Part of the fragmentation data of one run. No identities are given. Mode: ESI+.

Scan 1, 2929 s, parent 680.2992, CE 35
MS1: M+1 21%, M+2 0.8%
648.407 / 345
647.302 / 1000
643.295 / 73
629.341 / 101
611.262 / 49
523.252 / 75
522.242 / 311
508.143 / 89
490.336 / 99
465.300 / 45
464.265 / 117

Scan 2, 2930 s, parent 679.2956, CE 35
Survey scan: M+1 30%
661.328 / 42
647.382 / 1000
643.265 / 70
629.359 / 108
611.395 / 55
603.336 / 47
522.283 / 276
508.226 / 85
490.249 / 108
464.226 / 159
401.241 / 41

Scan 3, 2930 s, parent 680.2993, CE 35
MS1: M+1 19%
648.416 / 331
647.326 / 1000
643.283 / 77
630.414 / 47
629.338 / 114
603.240 / 47
523.280 / 88
522.202 / 282
508.151 / 81
491.221 / 45
490.233 / 106
464.273 / 118

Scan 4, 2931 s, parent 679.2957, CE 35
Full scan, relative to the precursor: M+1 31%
647.343 / 1000
643.360 / 59
629.244 / 118
611.394 / 45
603.394 / 42
522.208 / 257
508.100 / 79
490.333 / 106
464.310 / 133
401.219 / 46

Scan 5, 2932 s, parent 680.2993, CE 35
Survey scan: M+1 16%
648.333 / 336
647.317 / 1000
643.288 / 86
630.288 / 44
629.313 / 110
611.277 / 45
523.228 / 92
522.225 / 283
508.122 / 79
490.257 / 89
464.293 / 122

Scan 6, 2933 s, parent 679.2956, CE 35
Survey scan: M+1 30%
647.298 / 1000
643.185 / 69
629.273 / 99
611.410 / 45
522.215 / 296
508.111 / 67
490.242 / 116
464.393 / 140
401.209 / 45

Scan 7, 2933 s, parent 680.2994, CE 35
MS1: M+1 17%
661.285 / 41
648.335 / 379
647.327 / 1000
643.313 / 69
630.281 / 48
629.242 / 111
603.241 / 46
523.333 / 105
522.202 / 327
508.137 / 100
490.239 / 100
465.356 / 43
464.319 / 131
401.238 / 49

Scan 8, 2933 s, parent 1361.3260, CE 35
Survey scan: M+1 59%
1198.317 / 614
802.102 / 1000

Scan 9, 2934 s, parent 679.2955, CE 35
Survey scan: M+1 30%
647.300 / 1000
643.232 / 67
629.259 / 128
611.410 / 41
603.262 / 40
522.228 / 288
508.091 / 109
490.309 / 123
464.344 / 124
401.290 / 42

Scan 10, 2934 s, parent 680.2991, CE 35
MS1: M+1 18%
648.304 / 458
647.338 / 1000
643.335 / 76
630.304 / 65
629.296 / 99
523.211 / 116
522.247 / 282
508.183 / 75
491.295 / 43
490.262 / 107
465.353 / 50
464.320 / 131
401.242 / 47

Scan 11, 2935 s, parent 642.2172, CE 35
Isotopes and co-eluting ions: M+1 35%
598.229 / 1000
478.268 / 126
434.234 / 501
416.202 / 76
252.101 / 144

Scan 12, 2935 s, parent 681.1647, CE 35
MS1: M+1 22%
649.339 / 56
648.306 / 392
549.195 / 476
523.261 / 94
463.228 / 47
301.062 / 1000
286.049 / 94

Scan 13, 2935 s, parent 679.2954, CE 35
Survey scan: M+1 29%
661.343 / 43
647.324 / 1000
643.290 / 83
629.387 / 111
611.309 / 49
603.304 / 54
522.207 / 293
508.264 / 67
490.246 / 113
464.362 / 150
401.205 / 45

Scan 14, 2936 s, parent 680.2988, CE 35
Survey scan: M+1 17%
648.293 / 518
647.297 / 1000
643.290 / 78
630.286 / 52
629.290 / 124
611.262 / 51
603.347 / 47
523.311 / 94
522.242 / 304
508.087 / 107
491.375 / 41
490.210 / 100
465.320 / 56
464.297 / 117
401.206 / 45

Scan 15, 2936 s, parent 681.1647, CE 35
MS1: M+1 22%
649.291 / 125
595.152 / 64
550.242 / 194
549.143 / 490
302.116 / 223
301.126 / 1000
286.071 / 112

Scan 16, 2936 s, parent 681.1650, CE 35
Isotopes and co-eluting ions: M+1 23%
649.470 / 75
648.317 / 448
630.240 / 43
595.153 / 46
549.150 / 510
523.302 / 99
463.245 / 43
301.110 / 1000
286.166 / 108

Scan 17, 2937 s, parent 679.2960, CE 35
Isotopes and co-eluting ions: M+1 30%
647.380 / 1000
643.420 / 71
629.319 / 120
611.269 / 60
522.301 / 288
508.138 / 85
490.354 / 115
464.266 / 136
401.233 / 50

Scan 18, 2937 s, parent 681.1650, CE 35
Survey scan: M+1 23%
649.288 / 127
595.151 / 49
550.263 / 164
549.182 / 505
302.125 / 201
301.145 / 1000
286.088 / 97

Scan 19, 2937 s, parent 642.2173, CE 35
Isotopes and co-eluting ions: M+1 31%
598.208 / 1000
478.280 / 146
434.267 / 488
416.255 / 73
252.105 / 128
234.083 / 44

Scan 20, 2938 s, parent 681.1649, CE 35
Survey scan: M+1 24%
649.318 / 80
648.216 / 477
630.224 / 53
595.128 / 54
549.167 / 548
523.205 / 131
509.225 / 40
491.299 / 49
463.141 / 42
301.106 / 1000
286.179 / 99

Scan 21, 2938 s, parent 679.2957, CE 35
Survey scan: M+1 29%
647.300 / 1000
643.406 / 66
629.274 / 111
611.317 / 55
603.424 / 48
522.330 / 301
508.180 / 84
490.299 / 95
464.297 / 130
401.302 / 48

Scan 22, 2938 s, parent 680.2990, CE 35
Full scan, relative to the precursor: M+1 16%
648.372 / 344
647.308 / 1000
643.219 / 70
630.351 / 44
629.315 / 104
611.314 / 46
523.300 / 83
522.251 / 314
508.144 / 96
490.232 / 92
465.260 / 40
464.304 / 132
401.159 / 43

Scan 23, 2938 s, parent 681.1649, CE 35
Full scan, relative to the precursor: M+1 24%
649.286 / 118
595.193 / 52
550.137 / 139
549.172 / 480
302.131 / 168
301.100 / 1000
286.076 / 98

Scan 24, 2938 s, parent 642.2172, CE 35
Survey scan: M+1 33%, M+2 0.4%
598.236 / 1000
478.319 / 142
434.302 / 500
416.237 / 73
252.100 / 150
234.087 / 42

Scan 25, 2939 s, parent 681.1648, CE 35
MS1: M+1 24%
649.301 / 70
648.381 / 464
644.329 / 44
630.295 / 47
595.140 / 52
549.141 / 504
523.269 / 106
509.096 / 40
465.352 / 42
301.182 / 1000
286.173 / 98

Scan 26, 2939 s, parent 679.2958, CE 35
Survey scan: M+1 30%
647.313 / 1000
643.352 / 71
629.250 / 116
603.337 / 43
522.207 / 259
508.145 / 74
490.210 / 97
464.302 / 147

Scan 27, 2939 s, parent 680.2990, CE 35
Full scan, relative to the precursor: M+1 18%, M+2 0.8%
648.356 / 454
647.348 / 1000
644.319 / 42
643.316 / 78
630.274 / 61
629.287 / 116
611.267 / 41
603.263 / 40
523.344 / 114
522.253 / 287
508.177 / 95
491.274 / 42
490.274 / 97
465.413 / 47
464.372 / 156

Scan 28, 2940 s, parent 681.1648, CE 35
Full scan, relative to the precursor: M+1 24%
649.343 / 127
595.160 / 52
550.249 / 180
549.147 / 523
302.141 / 189
301.106 / 1000
286.043 / 96

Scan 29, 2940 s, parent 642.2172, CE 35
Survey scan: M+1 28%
598.191 / 1000
478.284 / 132
434.214 / 475
416.146 / 58
252.109 / 157

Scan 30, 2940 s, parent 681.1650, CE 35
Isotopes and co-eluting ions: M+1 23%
649.391 / 62
648.309 / 421
630.192 / 46
595.116 / 47
549.258 / 505
523.271 / 107
465.292 / 40
301.112 / 1000
286.152 / 96

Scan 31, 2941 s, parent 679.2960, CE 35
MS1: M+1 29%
647.374 / 1000
643.271 / 71
629.429 / 87
611.422 / 42
603.323 / 55
522.213 / 279
508.087 / 83
490.197 / 110
464.240 / 143
401.262 / 44

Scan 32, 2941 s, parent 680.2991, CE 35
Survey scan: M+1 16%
648.325 / 385
647.346 / 1000
643.306 / 79
630.383 / 44
629.291 / 110
611.313 / 49
603.358 / 44
523.263 / 85
522.236 / 334
508.101 / 99
491.294 / 43
490.224 / 104
465.326 / 44
464.317 / 143
401.204 / 40

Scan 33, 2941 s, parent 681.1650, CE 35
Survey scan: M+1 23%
649.333 / 104
595.140 / 45
550.155 / 172
549.155 / 502
433.187 / 45
302.143 / 197
301.090 / 1000
286.050 / 81

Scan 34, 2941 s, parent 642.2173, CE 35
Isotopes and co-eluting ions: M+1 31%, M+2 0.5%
598.230 / 1000
478.294 / 125
434.201 / 457
416.216 / 66
252.048 / 137
234.206 / 51

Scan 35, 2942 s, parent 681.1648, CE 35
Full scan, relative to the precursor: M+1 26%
649.315 / 69
648.265 / 359
595.187 / 45
549.139 / 552
523.231 / 67
433.324 / 41
301.114 / 1000
286.092 / 105

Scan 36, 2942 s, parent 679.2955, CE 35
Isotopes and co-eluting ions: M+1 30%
647.326 / 1000
643.362 / 72
629.333 / 115
611.279 / 51
603.354 / 40
522.204 / 281
508.181 / 91
490.266 / 90
464.299 / 156
401.250 / 43

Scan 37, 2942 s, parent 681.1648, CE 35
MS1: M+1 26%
649.250 / 108
595.086 / 42
550.233 / 173
549.173 / 475
302.155 / 186
301.138 / 1000
286.105 / 94

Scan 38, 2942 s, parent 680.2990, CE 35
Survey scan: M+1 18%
648.341 / 440
647.311 / 1000
643.288 / 79
630.315 / 58
629.262 / 114
611.284 / 45
603.270 / 55
523.322 / 112
522.241 / 321
508.152 / 88
490.243 / 125
465.305 / 53
464.300 / 154
401.202 / 44

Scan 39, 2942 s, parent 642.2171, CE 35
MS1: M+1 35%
598.193 / 1000
478.207 / 138
434.289 / 460
416.196 / 85
252.183 / 161
234.049 / 46

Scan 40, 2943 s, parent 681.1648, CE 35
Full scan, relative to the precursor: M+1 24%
649.406 / 47
648.357 / 217
549.148 / 491
523.214 / 63
301.124 / 1000
286.109 / 93

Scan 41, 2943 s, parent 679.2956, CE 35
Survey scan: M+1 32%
647.318 / 1000
643.262 / 74
629.314 / 115
611.315 / 48
603.290 / 41
522.268 / 278
508.105 / 64
490.264 / 94
464.265 / 129
401.217 / 44

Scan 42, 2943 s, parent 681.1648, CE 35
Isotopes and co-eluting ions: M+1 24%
649.371 / 70
550.192 / 135
549.177 / 514
302.095 / 176
301.142 / 1000
286.105 / 99

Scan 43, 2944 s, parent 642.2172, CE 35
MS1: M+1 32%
598.205 / 1000
478.238 / 149
434.205 / 491
416.210 / 69
252.115 / 178
234.114 / 41

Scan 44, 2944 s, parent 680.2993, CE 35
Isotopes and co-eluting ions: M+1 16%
648.331 / 340
647.333 / 1000
643.319 / 70
630.404 / 47
629.298 / 123
611.244 / 47
603.376 / 45
523.228 / 90
522.220 / 300
508.146 / 91
490.216 / 95
464.302 / 139
401.228 / 49

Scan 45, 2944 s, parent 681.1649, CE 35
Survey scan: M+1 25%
648.263 / 256
595.083 / 42
549.146 / 549
523.232 / 65
301.113 / 1000
286.061 / 111

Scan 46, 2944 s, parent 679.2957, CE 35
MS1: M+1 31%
647.267 / 1000
643.266 / 78
629.360 / 121
603.331 / 42
522.215 / 300
508.211 / 84
490.366 / 90
464.298 / 136
401.344 / 42

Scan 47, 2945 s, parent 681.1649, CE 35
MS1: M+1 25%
649.281 / 88
595.126 / 45
550.204 / 191
549.133 / 508
433.182 / 45
302.128 / 238
301.104 / 1000
286.083 / 104

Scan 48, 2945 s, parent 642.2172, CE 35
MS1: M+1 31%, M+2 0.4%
598.276 / 1000
478.225 / 128
434.207 / 499
416.261 / 81
252.143 / 154

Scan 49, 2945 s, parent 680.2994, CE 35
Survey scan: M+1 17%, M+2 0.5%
648.344 / 357
647.263 / 1000
643.287 / 65
629.261 / 110
603.264 / 42
523.264 / 94
522.220 / 302
508.157 / 100
490.242 / 91
465.313 / 43
464.313 / 115
401.192 / 52

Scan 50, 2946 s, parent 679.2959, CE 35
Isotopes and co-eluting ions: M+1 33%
661.354 / 40
647.311 / 1000
643.357 / 74
629.255 / 113
611.388 / 48
522.227 / 271
508.183 / 77
490.324 / 101
464.295 / 138
401.313 / 43

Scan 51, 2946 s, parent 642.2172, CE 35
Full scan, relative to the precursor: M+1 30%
598.225 / 1000
478.289 / 146
434.255 / 481
416.296 / 85
252.221 / 148

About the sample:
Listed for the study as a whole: Petroselinum crispum, blank sample
Instrument: LTQ-FT (Thermo Fisher Scientific)
This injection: organism: Petroselinum crispum; tissue: shoot; cultivar: Paramount; treatment: cultivation shelf grown
Dataset: LC-MS analysis of parsley
Accession: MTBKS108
